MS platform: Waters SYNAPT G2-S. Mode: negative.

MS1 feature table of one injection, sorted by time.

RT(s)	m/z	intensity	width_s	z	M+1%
828	145.930	7.8e2	24	-	-
828	237.888	1.8e2	11	-	-
829	239.903	3.1e2	19	-	-
829	165.903	1.4e2	6	-	-
830	101.940	3.2e2	17	-	-
830	230.977	3.1e2	25	-	-
830	400.787	3.1e2	8	-	-
830	371.842	2.2e2	16	-	-
830	268.834	1.9e2	22	-	-
830	478.731	1.4e2	18	-	-
831	270.829	1.7e3	44	-	-
831	248.847	1.6e3	40	-	-
831	250.846	4.5e2	28	-	-
831	400.735	3.6e2	12	-	-
831	249.834	2.9e2	6	-	-
831	235.928	2.8e2	18	-	-
831	330.819	2.1e2	10	-	-
831	151.923	1.8e2	7	-	-
831	320.778	1.5e2	17	-	-
831	163.887	1.5e2	8	-	-
832	338.817	3.6e2	22	-	-
832	151.887	3.3e2	21	-	-
832	195.913	2.9e2	17	-	-
832	170.890	2.7e2	10	-	-
834	272.827	3.9e2	18	-	-
834	250.849	1.9e2	19	-	-
834	311.833	1.6e2	19	-	-
834	395.878	1.4e2	7	-	-
835	241.883	8.0e2	28	-	-
835	332.799	4.5e2	25	-	-
835	384.764	3.0e2	18	-	-
835	393.772	1.9e2	27	-	-
836	197.893	5.3e2	20	-	-
836	153.904	1.8e2	7	-	-
836	172.885	1.6e2	21	-	-
837	389.773	2.0e2	10	-	-
837	316.828	1.6e2	7	-	-
838	287.831	2.9e2	7	-	-
838	224.903	2.6e2	13	-	-
838	182.909	1.6e2	50	-	-
839	167.882	2.6e2	25	-	-
840	250.842	2.3e2	15	-	-
840	185.893	1.4e2	30	-	-
841	218.913	1.7e2	15	-	-
841	234.871	1.4e2	12	-	-
842	235.925	2.6e2	17	-	-
843	146.935	2.2e2	8	-	-
843	309.869	1.6e2	10	-	-
844	186.930	3.7e2	24	-	-
844	243.844	1.8e2	18	-	-
846	451.739	1.4e2	9	-	-
846	395.874	1.4e2	10	-	-
847	346.814	8.9e2	45	-	-
847	315.827	4.8e2	12	-	-
847	336.856	3.0e2	7	-	-
847	370.790	2.4e2	8	-	-
847	213.887	2.1e2	11	-	-
847	286.803	1.7e2	21	-	-
848	389.771	5.9e2	33	-	-
848	368.796	5.2e2	24	-	-
848	519.679	2.8e2	8	1	39
848	133.931	2.6e2	22	-	-
848	271.834	2.4e2	35	-	-
848	153.902	2.1e2	40	-	-
849	264.873	2.3e2	13	-	-
849	472.780	2.0e2	26	-	-
849	450.795	1.8e2	11	-	-
849	156.894	1.4e2	14	-	-
852	235.925	1.7e2	8	-	-
852	400.784	1.4e2	22	-	-
853	348.812	2.9e2	18	-	-
853	374.813	2.3e2	10	-	-
853	390.780	2.2e2	29	-	-
854	249.836	3.4e2	16	-	-
855	271.838	1.7e2	15	-	-
855	429.760	1.5e2	11	-	-
856	179.883	2.2e2	15	-	-
856	235.928	2.1e2	26	-	-
856	156.926	1.7e2	7	-	-
856	234.869	1.5e2	16	-	-
856	369.785	1.4e2	23	-	-
858	291.866	3.0e2	8	-	-
858	405.745	1.9e2	29	-	-
859	218.904	3.7e2	19	-	-
859	170.890	2.1e2	20	-	-
860	332.838	2.2e2	18	-	-
860	452.789	2.0e2	10	-	-
861	504.712	1.5e2	8	-	-
861	154.896	1.5e2	8	-	-
862	234.872	2.4e2	10	-	-
862	466.765	2.2e2	17	-	-
862	246.852	1.4e2	25	-	-
863	374.808	3.5e2	16	-	-
863	287.832	3.4e2	23	-	-
863	186.927	2.4e2	4	-	-
863	252.842	2.0e2	8	-	-
864	320.828	1.9e2	14	-	-
865	278.880	8.8e2	44	-	-
865	191.020	2.0e2	15	-	-
865	243.845	1.5e2	9	-	-
866	367.789	6.8e2	36	-	-
866	239.902	2.5e2	10	-	-
866	503.705	1.8e2	8	-	-
867	345.810	3.3e2	7	-	-
867	245.843	2.8e2	7	-	-
867	160.892	1.7e2	13	-	-
869	488.747	2.1e2	6	-	-
869	322.827	1.6e2	7	-	-
869	310.871	1.4e2	13	-	-
870	345.807	5.1e2	33	-	-
870	347.804	1.4e2	31	-	-
872	154.894	1.8e2	16	-	-
874	463.939	1.8e2	6	-	-
875	334.834	1.4e2	9	-	-
876	168.890	5.2e2	19	-	-
876	232.885	1.6e2	18	-	-
877	272.830	2.4e2	15	-	-
877	354.821	1.5e2	7	-	-
878	358.842	3.0e2	23	-	-
878	248.837	1.6e2	16	-	-
880	332.842	2.2e2	8	-	-
881	395.878	1.8e2	16	-	-
881	254.917	1.8e2	6	-	-
883	185.892	1.5e2	8	-	-
884	136.923	2.2e2	11	-	-
884	256.852	1.7e2	8	-	-
886	374.805	2.9e2	12	-	-
886	130.966	2.2e2	8	-	-
889	240.872	1.5e2	8	-	-
891	276.846	1.6e2	19	-	-
